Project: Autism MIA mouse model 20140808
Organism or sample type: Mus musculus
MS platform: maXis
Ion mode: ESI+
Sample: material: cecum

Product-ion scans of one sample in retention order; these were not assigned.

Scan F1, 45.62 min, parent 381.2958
peaks <- data.frame(mz = c(146.1242, 172.1158, 177.0471, 226.9475, 314.2285, 332.2192, 340.1965, 341.1471, 351.7541, 363.2584, 363.3095, 379.2382, 379.3113, 381.2901),
  i = c(44.90, 73.49, 30.62, 34.69, 30.62, 30.62, 43.87, 32.64, 42.85, 30.62, 32.64, 40.82, 35.72, 100.00))

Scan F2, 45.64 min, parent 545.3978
peaks <- data.frame(mz = c(116.0560, 161.1443, 173.0876, 187.0589, 228.1262, 253.1490, 301.2117, 325.2827, 361.2072, 463.2399, 484.3646, 499.3846, 525.4943, 543.3730),
  i = c(68.12, 94.21, 66.69, 65.23, 66.69, 63.76, 68.12, 60.86, 76.84, 75.34, 66.69, 60.86, 69.59, 100.00))

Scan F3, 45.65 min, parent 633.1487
peaks <- data.frame(mz = c(88.0985, 94.8584, 225.0730, 226.9487, 324.2684, 430.9545, 563.3661, 578.8906, 598.3898, 631.3057, 631.4373, 631.4494, 631.4616, 633.1501),
  i = c(20.07, 19.40, 18.40, 24.08, 16.72, 17.05, 17.05, 17.40, 18.40, 20.07, 33.11, 23.07, 17.05, 100.00))

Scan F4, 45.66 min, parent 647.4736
peaks <- data.frame(mz = c(198.9750, 233.1783, 248.1560, 355.2686, 452.3484, 472.1194, 473.1049, 525.3572, 563.4510, 580.0058, 644.5314, 644.6255, 645.5007, 645.5810),
  i = c(32.72, 32.09, 36.50, 32.72, 33.98, 37.75, 46.56, 38.38, 32.09, 31.47, 40.27, 39.64, 100.00, 34.61))

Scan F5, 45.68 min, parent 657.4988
peaks <- data.frame(mz = c(131.0725, 160.9698, 171.1307, 186.1322, 215.1434, 224.1310, 350.3302, 359.0183, 574.1915, 588.5306, 589.0524, 589.5292, 655.4323, 655.4811),
  i = c(32.52, 31.93, 28.32, 27.71, 28.91, 35.55, 28.32, 28.32, 39.16, 100.00, 28.91, 29.52, 36.74, 96.97))

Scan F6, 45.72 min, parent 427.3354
peaks <- data.frame(mz = c(129.9869, 163.1421, 165.1240, 177.1583, 219.2113, 226.9527, 233.1907, 242.2931, 245.2206, 284.2408, 357.1902, 403.1907, 425.2982, 425.3735),
  i = c(46.83, 42.86, 43.64, 38.89, 38.09, 100.00, 53.17, 38.89, 48.39, 39.69, 52.39, 38.89, 57.94, 42.06))

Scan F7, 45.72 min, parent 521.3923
peaks <- data.frame(mz = c(123.0408, 223.1414, 244.0481, 264.2624, 322.1560, 333.1116, 363.2586, 403.7060, 433.2408, 490.5947, 510.3220, 519.3046, 519.8757, 521.3917),
  i = c(54.00, 50.00, 43.99, 41.99, 42.99, 47.00, 47.00, 41.99, 54.00, 43.99, 52.00, 42.99, 70.02, 100.00))

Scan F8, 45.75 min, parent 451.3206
peaks <- data.frame(mz = c(46.9019, 119.0919, 177.1240, 187.0335, 206.1149, 285.2475, 288.9942, 350.1750, 382.3112, 385.1859, 413.2790, 414.6505, 449.3093, 451.3249),
  i = c(86.57, 76.12, 76.12, 80.62, 76.12, 64.16, 79.10, 71.63, 62.70, 62.70, 71.63, 83.59, 100.00, 77.59))

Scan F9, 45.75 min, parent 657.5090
peaks <- data.frame(mz = c(248.1189, 249.1347, 267.8465, 321.2824, 346.1014, 406.1870, 471.3385, 517.3854, 587.4221, 588.5377, 589.5418, 610.2248, 655.4766, 657.5101),
  i = c(22.08, 21.67, 26.25, 22.08, 22.91, 23.75, 23.33, 27.49, 24.17, 100.00, 37.50, 41.67, 51.66, 21.25))

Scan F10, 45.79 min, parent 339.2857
peaks <- data.frame(mz = c(90.9924, 213.9729, 261.8562, 300.9976, 327.1428, 337.0970, 337.2449, 339.2887),
  i = c(16.09, 2.61, 8.70, 17.40, 16.09, 16.09, 51.32, 100.00))

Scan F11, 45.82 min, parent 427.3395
peaks <- data.frame(mz = c(128.0133, 149.1275, 158.9836, 167.0488, 186.1412, 187.0620, 243.2136, 265.2496, 276.2325, 299.2622, 424.3108, 425.2779, 425.3136, 425.3951),
  i = c(58.39, 48.31, 43.82, 49.42, 56.18, 43.82, 46.07, 46.07, 50.55, 48.31, 100.00, 51.69, 77.51, 77.51))

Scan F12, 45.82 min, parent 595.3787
peaks <- data.frame(mz = c(142.9451, 169.1240, 198.9687, 277.2514, 279.2374, 297.2396, 299.2656, 316.1390, 325.2224, 492.3807, 512.9809, 592.4555, 593.6050, 595.3831),
  i = c(96.85, 74.64, 84.13, 74.64, 74.64, 79.41, 73.02, 74.64, 100.00, 82.55, 88.89, 74.64, 84.13, 82.55))

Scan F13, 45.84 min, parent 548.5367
peaks <- data.frame(mz = c(144.0795, 282.2873, 284.3255, 298.1252, 399.1973, 481.2643, 481.3211, 482.2027, 503.2204, 512.3282, 525.3322, 545.4151, 546.3734, 546.4078),
  i = c(56.97, 54.67, 72.12, 56.97, 59.30, 53.49, 48.85, 54.67, 100.00, 67.45, 55.82, 83.70, 53.49, 67.45))

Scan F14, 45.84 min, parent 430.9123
peaks <- data.frame(mz = c(148.0758, 151.0767, 158.9649, 205.2200, 226.9523, 227.1011, 293.3448, 296.9385, 297.2504, 391.1102, 393.1696, 427.8290, 429.3012, 429.3313),
  i = c(28.74, 27.54, 100.00, 29.35, 80.86, 29.93, 27.54, 24.55, 23.95, 29.35, 25.76, 26.34, 38.33, 23.95))

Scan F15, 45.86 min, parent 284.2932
peaks <- data.frame(mz = c(102.0935, 102.1076, 105.0724, 124.1132, 129.9896, 139.0707, 145.0594, 152.1736, 178.1183, 227.0681, 238.2899, 282.2404, 282.2738, 284.2968),
  i = c(31.01, 37.21, 27.12, 42.63, 28.69, 24.80, 30.22, 37.99, 28.69, 28.69, 24.80, 24.04, 27.91, 100.00))

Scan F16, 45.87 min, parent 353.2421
peaks <- data.frame(mz = c(207.2131, 220.9288, 251.1606, 264.2923, 282.9691, 284.9863, 293.0145, 313.2998, 315.1080, 331.3294, 337.2298, 350.3657, 351.2856, 353.2373),
  i = c(27.81, 22.56, 24.06, 33.08, 35.33, 17.30, 27.08, 29.32, 29.32, 27.08, 21.80, 25.56, 30.08, 100.00))

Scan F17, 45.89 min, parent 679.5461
peaks <- data.frame(mz = c(292.2783, 439.2029, 495.2618, 496.2620, 537.4727, 551.3270, 607.3719, 663.4573, 665.4667, 677.4428, 677.4913, 677.5037, 677.5429, 679.5474),
  i = c(27.93, 31.54, 52.25, 35.60, 31.08, 57.67, 31.08, 100.00, 28.83, 32.42, 48.19, 80.18, 29.74, 30.18))

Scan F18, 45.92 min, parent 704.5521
peaks <- data.frame(mz = c(136.1310, 161.1136, 314.1923, 339.2942, 379.2447, 429.2713, 430.9106, 561.4755, 563.5477, 564.4513, 639.4890, 701.4001, 702.4843, 704.5496),
  i = c(44.56, 62.74, 48.19, 51.81, 50.93, 49.10, 74.56, 46.36, 45.46, 46.36, 83.64, 100.00, 65.48, 76.37))

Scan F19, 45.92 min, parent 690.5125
peaks <- data.frame(mz = c(164.9243, 206.1571, 221.1167, 389.3089, 406.9475, 549.4786, 550.5012, 652.8564, 655.4196, 676.4470, 686.4355, 686.5785, 687.4424, 688.4393),
  i = c(10.11, 9.92, 12.50, 10.30, 10.11, 11.95, 10.85, 9.74, 11.03, 10.48, 64.70, 10.66, 100.00, 33.45))

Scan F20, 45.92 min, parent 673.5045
peaks <- data.frame(mz = c(133.0972, 199.1093, 218.1522, 268.1549, 440.9340, 454.9693, 615.4308, 670.4349, 670.5847, 670.9298, 671.4191, 671.4636, 671.5035, 671.5604),
  i = c(46.34, 47.97, 46.34, 43.09, 42.29, 42.29, 44.73, 49.58, 52.83, 60.16, 60.16, 100.00, 43.09, 43.90))

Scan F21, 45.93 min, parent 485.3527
peaks <- data.frame(mz = c(119.0092, 124.9381, 158.9982, 198.9805, 213.0431, 214.1241, 216.0751, 253.0918, 289.1153, 317.3554, 332.1500, 347.2965, 483.2460, 485.3487),
  i = c(38.75, 23.93, 22.49, 23.45, 21.53, 22.96, 21.53, 25.37, 23.45, 24.40, 22.01, 21.53, 23.45, 100.00))

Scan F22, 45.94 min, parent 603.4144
peaks <- data.frame(mz = c(135.0013, 164.9108, 198.9721, 216.1362, 265.9731, 471.9852, 495.3089, 520.2784, 555.3663, 561.4277, 581.1698, 584.3043, 600.4555, 601.4755),
  i = c(47.57, 48.55, 49.49, 50.47, 44.63, 51.45, 45.61, 51.45, 46.59, 45.61, 48.55, 47.57, 62.11, 100.00))

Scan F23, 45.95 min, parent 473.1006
peaks <- data.frame(mz = c(116.0525, 117.0544, 128.1414, 153.0059, 172.1176, 189.1317, 241.1525, 284.0197, 360.4334, 404.2738, 470.3719, 471.1056, 471.3293, 473.1064),
  i = c(20.97, 10.60, 12.45, 10.60, 23.73, 14.98, 11.98, 11.06, 13.60, 10.83, 18.20, 100.00, 14.28, 61.52))

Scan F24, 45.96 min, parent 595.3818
peaks <- data.frame(mz = c(175.1027, 179.0585, 198.9669, 215.1325, 260.1188, 299.1278, 315.2343, 403.2429, 436.7911, 487.1920, 563.3388, 592.4858, 593.4713, 595.3792),
  i = c(63.92, 47.41, 74.22, 54.64, 48.46, 58.74, 47.41, 52.59, 51.56, 49.49, 49.49, 57.71, 61.87, 100.00))

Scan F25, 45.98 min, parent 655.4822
peaks <- data.frame(mz = c(142.9359, 163.1478, 203.1290, 323.7509, 339.2971, 368.2416, 423.1084, 487.3235, 588.5314, 589.5012, 589.5441, 652.4389, 653.4033, 653.4788),
  i = c(28.49, 29.66, 29.08, 29.66, 42.43, 30.22, 32.57, 31.98, 100.00, 52.34, 31.40, 32.57, 58.15, 30.81))

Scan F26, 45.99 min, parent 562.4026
peaks <- data.frame(mz = c(194.1642, 264.2692, 282.1371, 282.2819, 327.1732, 397.7606, 463.3831, 492.3598, 548.0878, 548.5430, 559.3704, 559.5153, 560.3981, 560.7816),
  i = c(12.83, 100.00, 12.30, 25.66, 14.17, 14.44, 12.30, 14.71, 14.44, 57.76, 24.33, 17.11, 19.79, 12.56))

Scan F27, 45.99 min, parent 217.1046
peaks <- data.frame(mz = c(109.1013, 164.9867, 189.1022, 191.1063, 201.1077, 215.1332, 215.1565, 217.1044),
  i = c(35.33, 30.08, 24.82, 30.83, 31.57, 33.08, 36.08, 100.00))

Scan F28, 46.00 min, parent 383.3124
peaks <- data.frame(mz = c(108.9454, 181.9439, 229.1912, 230.7562, 236.0327, 272.1039, 278.0500, 282.0764, 308.2867, 367.0895, 367.3257, 367.3791, 381.2916, 381.3539),
  i = c(32.40, 36.19, 40.01, 37.14, 44.78, 40.01, 31.44, 49.52, 35.23, 32.40, 31.44, 36.19, 100.00, 36.19))

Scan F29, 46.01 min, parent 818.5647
peaks <- data.frame(mz = c(121.0377, 140.0783, 153.1350, 155.1609, 184.0753, 339.2920, 491.2580, 492.3191, 640.9239, 685.4305, 749.5496, 815.5129, 815.5720, 818.5651),
  i = c(38.96, 33.11, 29.86, 36.35, 68.85, 33.76, 30.52, 33.76, 37.67, 61.67, 36.35, 32.47, 30.52, 100.00))

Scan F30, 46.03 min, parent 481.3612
peaks <- data.frame(mz = c(116.0539, 123.0386, 226.2561, 229.0402, 353.2700, 422.3177, 439.0252, 439.1288, 441.3079, 463.2109, 467.3792, 478.7533, 479.2944, 479.3441),
  i = c(32.51, 41.67, 39.18, 37.50, 33.33, 35.84, 40.83, 100.00, 43.33, 52.50, 35.00, 44.17, 38.34, 70.01))

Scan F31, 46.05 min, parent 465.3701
peaks <- data.frame(mz = c(145.1044, 177.1318, 188.0992, 231.9837, 263.2031, 271.7951, 289.2238, 376.4587, 403.2824, 425.1541, 436.3627, 463.2808, 463.3554, 465.3721),
  i = c(23.24, 33.52, 22.17, 25.42, 21.62, 22.17, 32.42, 22.17, 22.17, 21.62, 25.95, 26.49, 36.77, 100.00))

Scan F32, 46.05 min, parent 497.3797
peaks <- data.frame(mz = c(105.0741, 137.0050, 153.0082, 178.0964, 195.9463, 217.1494, 226.9520, 362.9250, 475.4090, 494.7874, 495.3299, 495.3841, 495.7964, 497.3837),
  i = c(50.44, 42.02, 54.64, 40.33, 39.50, 46.22, 100.00, 66.41, 41.19, 60.50, 45.39, 44.53, 43.70, 89.89))

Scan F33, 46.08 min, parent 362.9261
peaks <- data.frame(mz = c(129.1202, 141.0801, 158.9659, 158.9935, 179.0851, 211.1442, 219.0967, 226.9512, 312.1809, 360.2598, 360.3164, 360.3595, 360.3994, 361.2023),
  i = c(51.66, 54.93, 52.73, 50.54, 46.14, 48.34, 36.25, 100.00, 56.05, 38.45, 36.25, 51.66, 35.16, 64.84))

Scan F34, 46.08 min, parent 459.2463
peaks <- data.frame(mz = c(149.1371, 150.1028, 314.1479, 326.7551, 340.1676, 388.2634, 393.2317, 432.8728, 456.2738, 456.3036, 456.3503, 456.4485, 457.2598, 457.3546),
  i = c(31.01, 24.05, 27.86, 25.95, 23.41, 27.86, 24.68, 32.28, 24.68, 25.95, 25.95, 30.37, 24.68, 100.00))

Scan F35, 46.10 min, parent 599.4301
peaks <- data.frame(mz = c(146.1123, 205.0855, 269.1333, 506.3901, 562.3477, 562.4232, 562.8807, 595.8589, 596.3836, 597.2408, 597.3892, 597.4308, 597.4478, 599.4266),
  i = c(29.13, 37.96, 29.13, 32.28, 32.28, 34.18, 32.28, 32.28, 29.74, 36.08, 46.83, 100.00, 57.62, 77.20))

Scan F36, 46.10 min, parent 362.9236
peaks <- data.frame(mz = c(158.9636, 226.9485, 228.9528, 235.1228, 264.1331, 305.1276, 317.1292, 321.0292, 346.3232, 348.2278, 351.1802, 361.1357, 361.2333, 361.3586),
  i = c(19.34, 100.00, 16.50, 17.46, 21.23, 19.34, 19.81, 16.98, 22.17, 17.46, 18.87, 16.98, 19.34, 16.98))

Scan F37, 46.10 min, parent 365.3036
peaks <- data.frame(mz = c(56.8920, 189.9529, 225.1210, 226.9453, 228.9590, 294.1788, 333.2822, 333.3330, 347.1377, 347.2081, 360.7163, 363.1601, 363.2400, 363.3496),
  i = c(31.13, 42.46, 32.08, 100.00, 27.37, 46.22, 28.30, 24.52, 60.40, 37.74, 49.05, 47.17, 31.13, 30.20))

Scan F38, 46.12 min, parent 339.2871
peaks <- data.frame(mz = c(116.0988, 135.0083, 135.1238, 164.0295, 192.2203, 204.1807, 275.1588, 279.2707, 320.8650, 325.9714, 337.1152, 337.1518, 337.2337, 337.2597),
  i = c(50.73, 59.17, 40.87, 47.88, 47.88, 71.84, 30.99, 56.36, 56.36, 29.58, 47.88, 52.12, 100.00, 63.41))

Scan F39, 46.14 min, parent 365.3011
peaks <- data.frame(mz = c(58.0769, 124.9359, 146.1097, 158.9631, 184.1224, 187.0479, 211.1666, 211.1897, 212.2515, 226.9452, 228.9588, 320.7403, 323.1915, 350.3084),
  i = c(47.31, 54.06, 43.25, 100.00, 87.86, 64.87, 48.63, 47.31, 63.51, 63.51, 55.39, 77.01, 47.31, 55.39))

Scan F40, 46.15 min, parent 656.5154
peaks <- data.frame(mz = c(334.7936, 574.5165, 588.5245, 588.5920, 588.6962, 589.5333, 589.5959, 627.4221, 652.9944, 653.4238, 653.4865, 654.4668, 654.5095, 654.5522),
  i = c(40.65, 35.47, 100.00, 35.47, 31.62, 68.41, 41.94, 34.84, 34.84, 47.75, 56.79, 54.83, 32.25, 36.13))

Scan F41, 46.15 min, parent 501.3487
peaks <- data.frame(mz = c(126.0966, 172.1235, 216.1132, 218.1642, 227.9549, 317.3024, 381.3275, 392.8485, 421.3412, 483.3277, 496.5667, 498.3752, 499.3265, 499.4110),
  i = c(80.76, 100.00, 100.00, 82.71, 90.38, 84.62, 86.52, 84.62, 84.62, 100.00, 94.24, 92.29, 92.29, 86.52))

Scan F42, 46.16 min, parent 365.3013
peaks <- data.frame(mz = c(158.9605, 177.1030, 226.9510, 227.9585, 228.0005, 260.8379, 284.2981, 301.8925, 350.1158, 365.3050),
  i = c(31.57, 12.87, 14.04, 36.84, 10.53, 16.37, 28.66, 19.30, 29.25, 100.00))

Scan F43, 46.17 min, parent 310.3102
peaks <- data.frame(mz = c(107.0874, 151.1473, 184.1741, 205.9837, 209.1177, 226.9569, 238.1237, 253.2950, 264.1432, 265.9690, 282.8482, 294.3020, 305.7674, 308.2795),
  i = c(60.71, 50.00, 100.00, 55.36, 67.86, 51.79, 58.93, 73.21, 80.36, 62.50, 62.50, 66.07, 69.64, 96.43))

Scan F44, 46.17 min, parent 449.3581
peaks <- data.frame(mz = c(176.0619, 257.0749, 309.1634, 310.0416, 336.1310, 342.8318, 371.1808, 381.2961, 384.2423, 389.2045, 405.3742, 447.3083, 447.3559, 449.3551),
  i = c(37.40, 37.40, 35.77, 40.65, 47.97, 35.77, 40.65, 100.00, 32.52, 32.52, 36.60, 53.66, 43.09, 69.09))

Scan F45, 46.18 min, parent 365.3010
peaks <- data.frame(mz = c(130.1594, 136.8795, 158.9655, 187.1380, 226.9478, 227.9554, 250.1212, 290.2971, 317.7920, 362.1948, 363.1434, 363.2814, 363.3347, 365.3030),
  i = c(16.02, 26.71, 27.66, 17.48, 22.33, 16.99, 20.39, 18.44, 19.90, 19.90, 19.90, 22.33, 25.24, 100.00))

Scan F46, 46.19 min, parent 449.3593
peaks <- data.frame(mz = c(147.1719, 189.0989, 194.1193, 243.9458, 285.2879, 381.2852, 381.3081, 389.2212, 415.2014, 418.2620, 447.1750, 447.3047, 447.3519, 449.3536),
  i = c(43.00, 39.00, 43.98, 43.00, 60.01, 50.00, 39.00, 75.00, 43.00, 50.99, 50.99, 58.97, 69.97, 100.00))

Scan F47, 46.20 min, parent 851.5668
peaks <- data.frame(mz = c(226.9568, 289.2580, 300.1432, 475.1148, 579.5234, 632.5090, 718.9456, 767.0754, 835.6082, 848.6091, 848.6682, 849.6059, 849.6724, 851.5706),
  i = c(30.96, 29.69, 32.91, 30.96, 57.42, 32.25, 37.43, 30.32, 32.25, 30.32, 39.36, 69.68, 32.25, 100.00))

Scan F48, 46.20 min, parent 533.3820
peaks <- data.frame(mz = c(112.9560, 152.8412, 153.0871, 200.9774, 204.0505, 420.8442, 447.2591, 463.1951, 463.3732, 496.8158, 531.2403, 531.3494, 531.3923, 531.4924),
  i = c(48.92, 59.58, 44.68, 47.87, 46.79, 65.95, 44.68, 50.00, 48.92, 47.87, 50.00, 74.47, 100.00, 46.79))

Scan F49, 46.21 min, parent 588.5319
peaks <- data.frame(mz = c(177.0705, 294.1575, 308.1254, 309.2251, 366.1930, 372.9283, 373.1625, 525.2716, 545.3922, 585.3849, 585.4817, 585.5202, 586.7213, 588.5324),
  i = c(5.41, 6.95, 7.29, 7.62, 5.41, 5.63, 6.51, 5.41, 6.62, 5.96, 5.96, 7.29, 10.16, 100.00))

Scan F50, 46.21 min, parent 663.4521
peaks <- data.frame(mz = c(142.0876, 174.1037, 234.1536, 437.2052, 493.9727, 495.2653, 523.4757, 599.4310, 600.4157, 600.4390, 621.4108, 659.3961, 661.4272, 663.4553),
  i = c(21.37, 20.61, 21.75, 32.81, 23.67, 39.70, 31.69, 100.00, 29.39, 23.28, 64.89, 22.52, 40.09, 30.54))

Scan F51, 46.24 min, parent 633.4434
peaks <- data.frame(mz = c(184.0708, 198.9690, 226.9510, 282.2822, 396.7870, 430.8975, 466.2738, 468.2338, 528.7618, 548.6198, 575.2784, 598.4034, 609.8937, 631.4299),
  i = c(40.80, 41.62, 48.02, 45.60, 44.01, 51.21, 40.80, 37.61, 48.82, 42.42, 42.42, 38.41, 41.62, 100.00))

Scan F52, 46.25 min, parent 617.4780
peaks <- data.frame(mz = c(149.1391, 199.9885, 245.2728, 265.2744, 305.8705, 457.3390, 599.4448, 613.8334, 614.3114, 614.4052, 614.5728, 615.2235, 615.3917, 615.4583),
  i = c(45.54, 41.59, 43.55, 44.56, 67.30, 42.57, 45.54, 45.54, 48.51, 56.42, 65.34, 55.44, 65.34, 100.00))

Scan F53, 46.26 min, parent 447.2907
peaks <- data.frame(mz = c(109.1049, 183.0558, 227.9370, 231.1636, 243.9423, 332.1322, 373.2402, 381.2958, 444.2384, 444.2992, 445.2675, 445.3424, 445.3482, 447.2882),
  i = c(36.52, 38.26, 38.26, 37.40, 34.79, 39.99, 37.40, 60.01, 36.52, 52.20, 45.21, 43.48, 75.63, 100.00))

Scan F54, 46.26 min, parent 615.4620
peaks <- data.frame(mz = c(187.0697, 217.1464, 330.2396, 351.3253, 390.2793, 445.3596, 601.3657, 611.9493, 612.9581, 613.2708, 613.3151, 613.4523, 613.5736, 615.4665),
  i = c(35.60, 41.67, 37.11, 37.11, 45.46, 39.40, 36.35, 40.16, 89.40, 59.86, 50.78, 92.43, 43.19, 100.00))

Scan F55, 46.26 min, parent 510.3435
peaks <- data.frame(mz = c(125.0961, 176.9862, 232.0805, 254.3018, 336.9037, 385.2400, 414.2451, 427.3421, 439.3041, 449.3424, 496.2701, 507.3242, 507.3624, 508.2771),
  i = c(56.59, 60.55, 65.77, 80.27, 53.96, 65.77, 60.55, 57.91, 65.77, 53.96, 71.04, 92.09, 61.87, 100.00))

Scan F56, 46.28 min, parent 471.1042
peaks <- data.frame(mz = c(116.0505, 133.0312, 135.0016, 172.1188, 174.1174, 219.1290, 226.1666, 229.1578, 268.0255, 391.2979, 425.2612, 467.0959, 469.3279, 471.1105),
  i = c(58.20, 30.13, 32.20, 60.94, 41.09, 30.81, 38.35, 31.52, 35.62, 33.57, 39.04, 44.53, 41.77, 100.00))

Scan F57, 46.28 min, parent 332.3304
peaks <- data.frame(mz = c(90.0202, 90.9622, 91.0536, 109.0739, 122.0789, 137.0913, 151.0226, 197.0223, 240.2767, 240.3040, 265.9526, 311.1242),
  i = c(44.06, 45.75, 84.74, 83.03, 76.27, 64.39, 83.03, 84.74, 100.00, 42.37, 89.82, 47.46))

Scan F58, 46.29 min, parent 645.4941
peaks <- data.frame(mz = c(257.8372, 331.2309, 396.9349, 438.2676, 511.2031, 513.8230, 561.4007, 573.3790, 595.0927, 638.2076, 642.3714, 642.9459, 643.4001, 645.5006),
  i = c(38.67, 33.33, 37.33, 34.67, 33.33, 37.33, 32.01, 35.33, 32.01, 36.01, 35.33, 58.01, 33.33, 100.00))

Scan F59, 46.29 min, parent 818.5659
peaks <- data.frame(mz = c(102.1354, 135.0039, 164.0070, 184.0682, 289.1971, 376.2007, 677.5450, 685.4080, 685.4448, 754.4774, 815.5259, 815.6996, 816.5781, 818.5746),
  i = c(51.71, 43.12, 40.53, 98.29, 40.53, 42.24, 45.68, 100.00, 88.77, 43.97, 41.38, 58.64, 81.88, 50.88))

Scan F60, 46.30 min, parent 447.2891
peaks <- data.frame(mz = c(160.0788, 189.0500, 308.9120, 319.2759, 350.3022, 381.2981, 402.3576, 403.2795, 444.3366, 445.2016, 445.3091, 445.3526, 445.3862, 447.2858),
  i = c(21.48, 17.77, 26.86, 18.59, 22.73, 19.42, 21.48, 18.18, 24.38, 20.67, 34.72, 18.18, 18.59, 100.00))

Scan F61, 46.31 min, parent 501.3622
peaks <- data.frame(mz = c(45.9549, 121.0115, 121.9846, 158.9812, 217.1412, 226.9523, 230.0862, 365.2860, 489.3633, 498.3062, 499.2466, 499.3435, 499.4038, 501.3613),
  i = c(45.29, 39.31, 50.44, 47.85, 47.00, 100.00, 44.43, 43.58, 42.72, 42.72, 59.81, 95.70, 43.58, 66.65))

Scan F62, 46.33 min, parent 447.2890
peaks <- data.frame(mz = c(188.0414, 230.9016, 251.1324, 268.3161, 327.3026, 363.0212, 376.2288, 381.3040, 393.7416, 400.2072, 431.2869, 444.3006, 445.2987, 447.2873),
  i = c(18.68, 17.02, 18.26, 17.43, 16.60, 21.58, 17.85, 51.86, 21.17, 19.09, 18.26, 17.85, 17.43, 100.00))

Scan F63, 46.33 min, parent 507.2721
peaks <- data.frame(mz = c(120.9701, 125.9833, 141.0191, 195.0064, 195.0268, 208.0642, 226.0566, 252.0660, 261.2368, 269.0593, 385.2505, 485.9872, 504.3268, 504.8449),
  i = c(80.68, 80.68, 96.50, 96.50, 89.42, 71.93, 73.68, 70.18, 77.18, 82.42, 77.18, 91.21, 100.00, 87.71))

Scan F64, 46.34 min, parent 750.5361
peaks <- data.frame(mz = c(146.9818, 184.0774, 218.1770, 272.8495, 323.2038, 379.2858, 421.7515, 673.4379, 685.4316, 686.4354, 716.4875, 746.5722, 747.5951, 748.4965),
  i = c(64.34, 90.77, 60.91, 64.34, 62.05, 63.20, 65.52, 59.76, 100.00, 82.76, 59.76, 70.10, 63.20, 81.62))

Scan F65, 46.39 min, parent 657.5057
peaks <- data.frame(mz = c(109.0928, 147.1142, 293.2865, 313.2854, 365.2289, 449.9719, 459.8278, 588.5331, 589.4767, 611.1887, 654.3234, 654.9440, 655.4702, 657.4969),
  i = c(29.66, 23.45, 23.45, 26.32, 24.40, 24.40, 23.45, 100.00, 25.83, 22.96, 24.40, 27.27, 53.56, 78.47))

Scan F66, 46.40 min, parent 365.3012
peaks <- data.frame(mz = c(147.8962, 158.9653, 226.9564, 233.1176, 237.8656, 238.2613, 276.2319, 289.1020, 292.0203, 336.0173, 362.2358, 363.2337, 363.3129, 365.3052),
  i = c(9.00, 32.18, 11.77, 11.77, 10.38, 16.61, 9.00, 16.26, 14.18, 15.92, 15.22, 14.18, 14.54, 100.00))

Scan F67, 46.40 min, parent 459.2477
peaks <- data.frame(mz = c(139.0725, 152.0676, 163.1445, 199.0928, 233.1571, 320.3061, 381.1335, 395.7547, 417.0179, 456.3029, 456.3425, 457.3404, 457.3873, 459.2426),
  i = c(32.50, 32.50, 42.50, 38.33, 50.83, 34.16, 41.67, 39.99, 39.16, 33.33, 39.99, 50.00, 36.67, 100.00))

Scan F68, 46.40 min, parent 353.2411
peaks <- data.frame(mz = c(106.0588, 106.9638, 128.9686, 135.0107, 184.0712, 215.1701, 309.3306, 311.9099, 313.2967, 329.3224, 331.3065, 338.3944, 350.7473, 353.2422),
  i = c(25.00, 25.71, 22.14, 38.57, 27.86, 30.00, 32.15, 29.30, 25.71, 27.15, 21.42, 22.14, 22.85, 100.00))

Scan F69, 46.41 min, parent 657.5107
peaks <- data.frame(mz = c(147.1017, 171.1154, 208.2558, 225.1298, 226.9444, 285.8486, 289.1899, 383.2755, 484.2814, 565.0666, 588.5372, 589.5369, 655.4395, 655.4807),
  i = c(18.36, 19.02, 15.41, 20.00, 23.94, 19.35, 15.09, 16.06, 17.38, 20.00, 100.00, 56.74, 22.29, 23.61))

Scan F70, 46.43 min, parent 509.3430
peaks <- data.frame(mz = c(127.0365, 147.1238, 195.0099, 225.1065, 247.2085, 255.0831, 257.0240, 315.1923, 384.2698, 472.7647, 492.3146, 507.2583, 507.2878, 507.3362),
  i = c(49.41, 48.26, 77.02, 47.11, 45.97, 49.41, 48.26, 55.16, 65.53, 55.16, 56.33, 49.41, 100.00, 79.32))

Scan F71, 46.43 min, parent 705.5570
peaks <- data.frame(mz = c(184.0757, 268.1625, 268.3088, 305.1906, 430.9085, 495.2711, 563.5328, 599.4338, 663.4581, 702.5199, 702.5670, 703.5120, 703.5601, 705.5560),
  i = c(69.31, 59.39, 58.41, 64.33, 59.39, 100.00, 66.30, 85.14, 73.24, 85.14, 77.23, 93.06, 94.05, 65.32))

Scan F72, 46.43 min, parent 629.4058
peaks <- data.frame(mz = c(153.0602, 158.9611, 184.8873, 194.0862, 244.1448, 272.1367, 300.0608, 313.1903, 357.1532, 372.1815, 439.7596, 475.1412, 557.3099, 627.3968),
  i = c(79.67, 77.95, 74.56, 100.00, 79.67, 74.56, 74.56, 81.33, 74.56, 72.89, 93.22, 71.17, 74.56, 77.95))

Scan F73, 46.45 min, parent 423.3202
peaks <- data.frame(mz = c(91.0517, 149.0479, 187.9883, 195.1880, 267.2718, 270.1696, 279.0894, 324.3418, 347.2393, 353.2417, 353.2679, 374.3069, 420.1811, 421.2359),
  i = c(71.43, 67.89, 78.57, 58.94, 100.00, 66.12, 75.03, 92.86, 62.52, 62.52, 67.89, 80.40, 69.66, 75.03))

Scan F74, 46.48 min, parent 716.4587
peaks <- data.frame(mz = c(191.1305, 209.1291, 226.9538, 312.1422, 397.2718, 422.2936, 424.9333, 474.3090, 489.6970, 584.2191, 600.7816, 712.5168, 713.5220, 714.5247),
  i = c(47.96, 53.06, 50.00, 55.10, 51.02, 61.21, 60.19, 47.96, 63.25, 54.08, 58.15, 100.00, 61.21, 48.98))

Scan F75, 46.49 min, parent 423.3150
peaks <- data.frame(mz = c(133.0995, 147.1111, 177.1685, 189.1584, 231.2145, 353.2345, 357.1479, 371.1909, 380.1126, 385.1886, 407.7702, 420.3779, 421.2324, 421.3351),
  i = c(91.24, 73.68, 91.24, 84.20, 100.00, 70.16, 68.44, 73.68, 73.68, 93.00, 64.92, 91.24, 63.16, 73.68))

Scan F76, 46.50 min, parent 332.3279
peaks <- data.frame(mz = c(219.0989, 240.2737, 242.1625, 264.0743, 285.2231, 296.3203, 330.2089, 330.2787, 332.3296),
  i = c(14.67, 19.26, 15.14, 13.31, 3.67, 25.68, 27.51, 15.14, 100.00))

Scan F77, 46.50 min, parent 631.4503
peaks <- data.frame(mz = c(188.9862, 226.9557, 303.1813, 363.9364, 364.2323, 404.7563, 430.7805, 485.7782, 497.9095, 599.3651, 599.8775, 629.4040, 629.4636, 631.4498),
  i = c(39.63, 56.79, 50.46, 42.36, 40.53, 55.86, 54.06, 56.79, 40.53, 52.26, 43.26, 100.00, 91.00, 57.67))

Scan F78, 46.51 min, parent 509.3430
peaks <- data.frame(mz = c(142.9350, 194.9993, 213.0661, 257.2493, 293.2409, 307.6921, 311.9234, 313.2734, 381.1872, 405.2966, 441.3897, 506.3958, 507.2654, 509.3459),
  i = c(10.97, 11.48, 10.46, 12.24, 10.97, 11.48, 11.48, 11.74, 15.05, 12.24, 11.22, 14.28, 19.13, 100.00))

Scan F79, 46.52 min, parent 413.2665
peaks <- data.frame(mz = c(123.0824, 158.9604, 189.0245, 207.2091, 254.2475, 281.2409, 339.2283, 355.2078, 397.1833, 410.2998, 411.1743, 411.2170, 411.2993, 413.2696),
  i = c(46.31, 32.35, 30.15, 19.12, 29.42, 24.27, 21.33, 27.20, 25.00, 19.12, 30.15, 25.00, 28.69, 100.00))

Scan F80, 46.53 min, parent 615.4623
peaks <- data.frame(mz = c(166.1524, 172.0867, 284.2870, 341.1354, 544.2506, 550.0880, 582.3299, 612.4080, 613.1146, 613.4197, 613.4614, 613.5194, 613.9617, 615.4584),
  i = c(37.01, 39.38, 38.57, 46.46, 43.31, 40.16, 37.01, 40.94, 49.61, 48.83, 100.00, 40.94, 38.57, 51.95))

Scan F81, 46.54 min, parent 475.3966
peaks <- data.frame(mz = c(116.0541, 123.0865, 135.0043, 153.0000, 172.1183, 191.1871, 212.1407, 234.1014, 258.1788, 446.2814, 460.1189, 472.1003, 473.1005, 473.3426),
  i = c(100.00, 68.31, 79.27, 64.62, 87.85, 81.72, 59.77, 62.18, 90.29, 58.55, 59.77, 76.83, 85.41, 95.12))

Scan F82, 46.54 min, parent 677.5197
peaks <- data.frame(mz = c(97.1022, 135.0071, 137.0579, 161.0981, 270.9782, 273.0213, 315.2890, 385.1459, 495.2621, 600.2762, 663.4493, 664.4594, 675.4573, 675.5282),
  i = c(33.11, 38.84, 33.11, 37.40, 37.40, 33.81, 35.25, 56.10, 68.36, 35.25, 100.00, 42.46, 90.62, 39.58))

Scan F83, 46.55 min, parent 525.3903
peaks <- data.frame(mz = c(194.1237, 198.9757, 216.9960, 242.9299, 258.2383, 321.2271, 353.2309, 439.2398, 463.3448, 488.8277, 497.3671, 522.5957, 523.4083, 525.3892),
  i = c(47.00, 35.03, 39.31, 43.58, 35.03, 33.33, 35.03, 37.60, 32.47, 34.18, 47.00, 55.57, 100.00, 34.18))

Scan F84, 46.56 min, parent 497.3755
peaks <- data.frame(mz = c(95.0791, 139.0229, 158.9653, 218.1520, 226.9491, 270.1904, 278.2476, 381.1754, 396.2602, 420.3328, 440.4792, 443.0913, 495.3394, 497.3795),
  i = c(39.82, 41.67, 42.60, 39.82, 68.51, 40.75, 60.21, 40.75, 42.60, 39.82, 43.53, 54.64, 100.00, 42.60))

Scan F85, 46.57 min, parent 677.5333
peaks <- data.frame(mz = c(105.0738, 179.1749, 283.2618, 299.1080, 385.1472, 450.8009, 474.9439, 495.2662, 495.3550, 551.3090, 663.4651, 675.4717, 675.6607, 677.5233),
  i = c(46.27, 48.75, 44.62, 55.35, 100.00, 49.57, 43.80, 47.10, 43.80, 59.50, 48.75, 74.35, 55.35, 48.75))

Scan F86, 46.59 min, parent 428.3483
peaks <- data.frame(mz = c(132.0901, 161.1368, 201.1577, 203.1792, 207.2354, 218.1146, 226.9501, 272.2511, 318.9875, 351.0908, 362.9252, 390.2207, 409.3750, 425.3383),
  i = c(31.91, 32.62, 31.91, 38.27, 43.25, 36.15, 100.00, 31.91, 41.13, 32.62, 33.33, 35.46, 38.27, 34.74))

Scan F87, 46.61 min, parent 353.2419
peaks <- data.frame(mz = c(165.1527, 184.0720, 236.0393, 271.8519, 272.1831, 299.1837, 313.3070, 331.2976, 332.1481, 338.3446, 344.3069, 351.2970, 353.2407),
  i = c(18.32, 9.16, 21.37, 17.55, 13.75, 29.76, 25.20, 22.90, 7.64, 41.21, 29.00, 19.85, 100.00))

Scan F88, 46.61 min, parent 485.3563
peaks <- data.frame(mz = c(118.0529, 153.1294, 172.1243, 261.1211, 268.0881, 273.7600, 293.9105, 313.2773, 375.3229, 441.3059, 450.2595, 482.3755, 483.7935, 485.3542),
  i = c(39.99, 34.08, 48.14, 46.66, 40.75, 32.59, 32.59, 62.94, 33.33, 35.55, 37.77, 57.76, 30.37, 100.00))

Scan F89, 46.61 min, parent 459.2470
peaks <- data.frame(mz = c(125.1033, 242.1516, 248.1415, 262.9688, 284.2015, 286.2769, 293.1270, 336.3177, 362.2639, 377.2670, 439.3774, 440.3861, 444.3844, 457.3142),
  i = c(58.99, 68.83, 60.64, 67.18, 86.85, 67.18, 90.16, 57.34, 73.75, 95.08, 60.64, 85.20, 62.26, 100.00))

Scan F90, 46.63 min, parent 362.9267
peaks <- data.frame(mz = c(137.9428, 148.0758, 158.9690, 202.2117, 226.9500, 227.0233, 260.0715, 265.1433, 293.0588, 293.1405, 296.3084, 306.7111, 317.3428, 361.3438),
  i = c(26.32, 25.44, 93.85, 24.56, 100.00, 42.11, 35.96, 11.40, 21.92, 28.08, 28.08, 17.54, 40.36, 36.84))

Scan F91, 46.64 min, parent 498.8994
peaks <- data.frame(mz = c(158.9665, 162.8609, 216.1435, 217.1561, 226.9502, 403.2281, 436.3243, 440.3527, 453.2390, 459.1679, 495.8116, 496.3535, 497.2649, 497.3717),
  i = c(84.72, 59.18, 47.95, 47.95, 100.00, 50.00, 51.03, 61.23, 47.95, 48.97, 50.00, 90.82, 48.97, 68.36))
